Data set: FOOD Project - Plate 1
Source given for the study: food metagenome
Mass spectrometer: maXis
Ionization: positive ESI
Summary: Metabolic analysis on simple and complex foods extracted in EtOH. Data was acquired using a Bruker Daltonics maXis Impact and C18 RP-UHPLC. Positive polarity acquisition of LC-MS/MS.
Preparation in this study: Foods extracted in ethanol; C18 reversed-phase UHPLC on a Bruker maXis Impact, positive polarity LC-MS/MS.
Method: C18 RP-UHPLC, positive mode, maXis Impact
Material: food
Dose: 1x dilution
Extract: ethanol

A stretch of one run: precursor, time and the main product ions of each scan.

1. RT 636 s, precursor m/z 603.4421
325.2151	100.00
323.1976	91.02
603.4394	80.47
324.2031	21.85
600.5056	19.18
326.2193	17.22
601.5007	15.22
322.2776	12.23
306.2844	10.65
308.2967	9.98
304.2724	5.36
344.2625	5.36

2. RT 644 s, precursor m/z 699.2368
699.2346	100.00
496.3342	17.52
186.1291	14.37
525.3598	10.94
631.5032	9.65
621.4213	9.44
496.8301	8.51
447.2987	8.29
554.3878	8.15
467.3174	8.07
389.2510	8.01
405.2473	8.01
380.2523	7.65
351.2283	7.43

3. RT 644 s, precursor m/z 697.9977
175.1352	100.00
612.4199	67.58
631.5063	54.93
525.8589	54.49
695.4662	51.81
380.2471	48.19
496.3408	46.85
670.4679	45.04
473.9927	41.89
186.1260	40.99
157.1015	40.09
475.3113	39.65
409.2713	39.18
489.3177	38.28

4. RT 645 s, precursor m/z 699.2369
699.2354	100.00
117.0933	10.16
583.3992	8.66
696.4719	7.92
612.4282	7.80
446.2959	7.57
525.3681	7.17
554.3846	7.12
438.2867	6.94
631.4931	6.88
475.3114	6.54
175.1386	6.37
620.4221	6.14
518.3483	5.91

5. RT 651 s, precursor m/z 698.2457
409.2715	100.00
637.4932	80.76
554.3753	78.61
389.2572	71.63
438.2937	68.99
554.8798	58.06
215.1515	55.91
496.3453	55.91
475.3097	54.15
670.9684	52.83
533.8638	51.51
563.3658	50.63
533.3564	49.34
504.3318	48.90

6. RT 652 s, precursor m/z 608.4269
608.4266	100.00

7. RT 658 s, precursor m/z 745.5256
554.3810	100.00
453.3027	64.06
117.0915	62.94
438.2949	54.49
742.7751	52.83
380.2468	52.25
99.0815	50.59
679.4623	50.59
467.3115	48.88
409.2729	48.32
351.2356	46.63
186.1265	43.26
728.4958	43.26
410.2646	42.70

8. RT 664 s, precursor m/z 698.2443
695.6698	100.00
467.3114	90.28
409.2689	84.18
695.4630	76.51
583.4030	64.79
695.8664	63.77
438.2934	59.72
525.3555	59.72
380.2452	57.13
438.8031	55.08
504.8335	54.59
496.8445	54.10
598.4070	53.56
584.4175	51.03

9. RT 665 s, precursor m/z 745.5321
117.0915	100.00
438.2925	86.67
233.1753	84.86
583.4016	77.59
377.2252	73.34
467.3087	64.26
489.3262	62.40
679.4722	60.01
175.1374	59.38
89.0605	56.35
186.1266	52.73
373.2423	50.93
484.6537	50.29
496.3334	50.29

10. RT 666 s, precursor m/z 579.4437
579.4427	100.00
301.2186	8.15
323.1974	3.25
577.4246	1.83
577.4922	1.81

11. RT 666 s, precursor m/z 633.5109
633.5118	100.00
633.4283	4.96

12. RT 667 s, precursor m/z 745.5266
554.3778	100.00
742.5048	99.22
612.4213	94.63
157.1260	83.06
699.4837	80.76
547.3678	75.39
215.1471	72.31
467.3100	69.24
411.9366	68.46
523.0313	68.46
496.3404	66.16
599.3967	65.38
641.4467	62.30
737.5093	61.52

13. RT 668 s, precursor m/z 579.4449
579.4449	100.00
301.2184	17.75
323.1975	5.35

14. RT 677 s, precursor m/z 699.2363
699.2297	100.00
475.3077	11.11
696.0627	11.11
525.3530	10.76
409.2668	10.41
695.8770	9.92
621.4276	9.35
496.3351	7.45
446.7959	7.03
696.2703	6.75
695.6512	5.48
505.3420	5.34

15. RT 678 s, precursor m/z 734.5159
554.3743	100.00
584.9016	83.45
525.3569	81.45
489.3302	78.12
583.3837	71.53
467.8140	66.89
431.2633	60.94
426.2956	59.62
507.3408	58.94
731.1653	58.30
99.0815	56.93
351.2279	54.98
563.3786	53.66
641.9470	52.98

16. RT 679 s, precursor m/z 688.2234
688.2252	100.00
409.2750	9.19
685.4664	7.10
467.3217	7.01
409.7788	6.96
612.9207	6.92
685.4322	6.30
525.3519	6.02
175.1353	5.83
583.3963	5.59
453.2976	4.88
496.3427	4.79
496.8327	4.79
555.3793	4.45

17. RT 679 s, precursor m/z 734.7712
409.2672	100.00
496.3383	71.44
467.3170	68.95
525.3635	67.72
731.8525	63.33
554.3811	62.74
489.3178	62.11
392.9055	57.76
583.3936	55.27
380.2518	54.64
699.4890	52.78
424.2791	51.56
731.5203	50.29
389.2590	49.68

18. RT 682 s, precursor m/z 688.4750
688.4763	100.00
685.4428	13.06
525.3548	6.21
686.4593	6.17
686.8561	5.97
554.3806	5.85
569.3851	5.61
641.4388	5.61
409.2695	5.56
496.3311	5.20
511.8331	4.72
81.0323	4.52
511.3323	4.52
424.2806	4.35

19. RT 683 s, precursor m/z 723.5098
685.4418	100.00
686.4425	29.10
554.3798	7.68
493.3364	7.49
621.4191	5.23
583.8997	5.17

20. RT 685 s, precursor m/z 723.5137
685.4413	100.00
686.4435	31.13
687.4457	3.84

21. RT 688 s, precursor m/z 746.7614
746.7657	100.00
467.3214	10.05
551.3300	8.72
438.2925	8.06
496.3299	7.28
554.3707	7.22
711.4535	6.80
685.4446	6.20
670.9557	5.60
483.3021	5.41
583.8948	5.29
342.2242	5.23
367.2338	5.18
686.4649	5.18

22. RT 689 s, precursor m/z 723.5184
685.4417	100.00
686.4442	33.11
687.4496	7.73
410.2590	4.23
688.4759	3.18
175.1337	3.15

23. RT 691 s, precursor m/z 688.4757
688.4771	100.00
685.4418	48.24
686.4453	21.68
583.3943	7.66
686.6649	6.29
686.8783	6.06
409.2727	5.42
233.1729	4.74
447.2905	4.19
453.2853	4.19
686.1257	4.15
511.3391	3.73
464.9681	3.55
656.4088	3.55

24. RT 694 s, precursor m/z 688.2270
688.2239	100.00
685.4384	18.13
686.4443	7.13
380.2496	5.08
583.3992	4.93
409.2690	4.30
686.6691	4.30
431.2802	4.25
554.8831	4.10
496.3433	3.96

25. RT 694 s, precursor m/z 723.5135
409.2740	100.00
685.4432	89.31
686.4350	71.68
584.3918	64.79
554.3751	59.77
447.3004	59.13
467.3146	57.86
721.4945	57.23
688.2175	55.96
389.2516	52.83
460.3066	52.83
489.3254	52.20
525.3538	51.56
504.3453	48.44

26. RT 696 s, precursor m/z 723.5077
685.4467	100.00
554.3687	69.48
157.1253	66.02
417.2694	61.52
496.3334	56.98
612.4023	54.98
700.4658	52.49
721.9811	52.00
525.3531	49.00
641.4456	45.51
395.2551	43.99
466.2964	41.50
117.0938	40.50
473.9818	40.50

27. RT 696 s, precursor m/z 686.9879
685.4388	100.00
496.3392	39.77
409.2734	35.67
615.4991	34.20
627.4201	28.37
583.4041	26.61
453.2953	26.03
583.9071	25.44
313.2034	23.10

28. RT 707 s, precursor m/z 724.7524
724.7476	100.00
468.3048	10.00
431.2803	8.47
157.1236	7.50
496.8328	7.04
467.3188	6.76
685.4307	6.65
244.1695	6.08
409.2511	5.57
410.2657	5.51
604.9246	5.45
642.4299	5.06
554.3684	4.83
721.5012	4.83

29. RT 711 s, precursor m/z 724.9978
724.9983	100.00
467.8110	6.82
468.3013	6.77
612.9185	6.39
467.3114	5.67
402.2639	5.00
410.2582	4.95
496.3298	4.95
700.4738	4.95
721.8503	4.27
525.8527	4.19
431.2848	4.06
671.4536	4.06
671.9539	3.98

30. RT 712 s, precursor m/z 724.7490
724.7469	100.00
467.3105	7.52
584.3904	6.91
583.4012	6.66
438.2846	5.51
612.9201	5.51
496.3337	5.43
460.2989	4.97
555.3593	4.72
435.2871	4.60
497.3228	4.36
380.2516	4.19
722.6812	4.19
518.8342	4.11

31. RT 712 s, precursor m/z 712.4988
554.3869	100.00
496.3302	82.42
710.4880	82.42
612.4150	74.07
641.9363	71.29

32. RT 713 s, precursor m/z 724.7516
724.7509	100.00
467.3128	5.62
175.1335	5.17
496.3271	4.10
555.3565	3.82
380.2462	3.79
497.3254	3.50
554.8896	3.36
435.2926	3.33
438.2827	3.33
554.3736	3.16
468.2975	3.13
233.1796	3.10
721.4944	3.07

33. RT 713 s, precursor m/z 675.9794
525.3473	100.00
525.8509	99.07
467.3058	89.79
547.3589	81.49
489.3338	75.93
670.4582	75.00
576.3839	74.07
402.7646	70.36

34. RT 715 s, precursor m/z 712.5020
446.2875	100.00
554.3635	75.00
175.1351	67.04
525.3530	63.62
438.2872	60.79
424.2716	59.08
525.8572	57.96
496.3335	55.66
710.4651	53.96
583.3950	45.46
591.8851	44.90
547.3483	44.31

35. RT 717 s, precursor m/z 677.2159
677.2172	100.00
607.4047	4.93
525.3542	4.83
583.3971	4.56
489.3263	4.40
547.8734	4.24
467.3131	4.19

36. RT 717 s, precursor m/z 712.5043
409.2670	100.00
489.8269	92.29
186.1271	83.35
447.2893	69.87
117.0913	67.29
710.2380	64.75
438.2911	60.89
620.9266	60.89
637.4182	55.76
446.2926	55.13
389.2477	53.86
612.4214	53.22
670.4797	53.22
493.3536	50.63

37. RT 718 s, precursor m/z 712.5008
583.3941	100.00
641.4271	91.60
554.8770	80.42
496.3300	74.12
467.8137	67.14
402.2602	61.52
405.2543	60.16
620.4127	58.06
117.0907	57.32
695.4500	56.64
81.0316	53.86
710.4437	53.86

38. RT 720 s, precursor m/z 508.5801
508.5823	100.00
135.0041	4.77
256.2613	3.84
129.9909	3.76

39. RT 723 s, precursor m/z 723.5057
117.0917	100.00
438.2841	82.76
496.3314	63.28
497.3329	54.00
699.9812	51.76
671.4571	48.68
554.8699	46.90
455.2997	46.02
613.9054	44.70
99.0810	43.80
641.4297	42.04
721.2598	42.04
436.2757	41.16
584.3931	41.16

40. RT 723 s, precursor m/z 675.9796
438.2896	100.00
496.3310	85.69
576.3774	72.22
216.9263	62.70
460.2816	61.13

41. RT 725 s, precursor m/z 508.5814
508.5830	100.00
135.0036	5.38
129.9865	3.61

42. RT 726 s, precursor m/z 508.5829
508.5833	100.00
135.0021	3.73
492.5533	3.37
129.9881	2.39
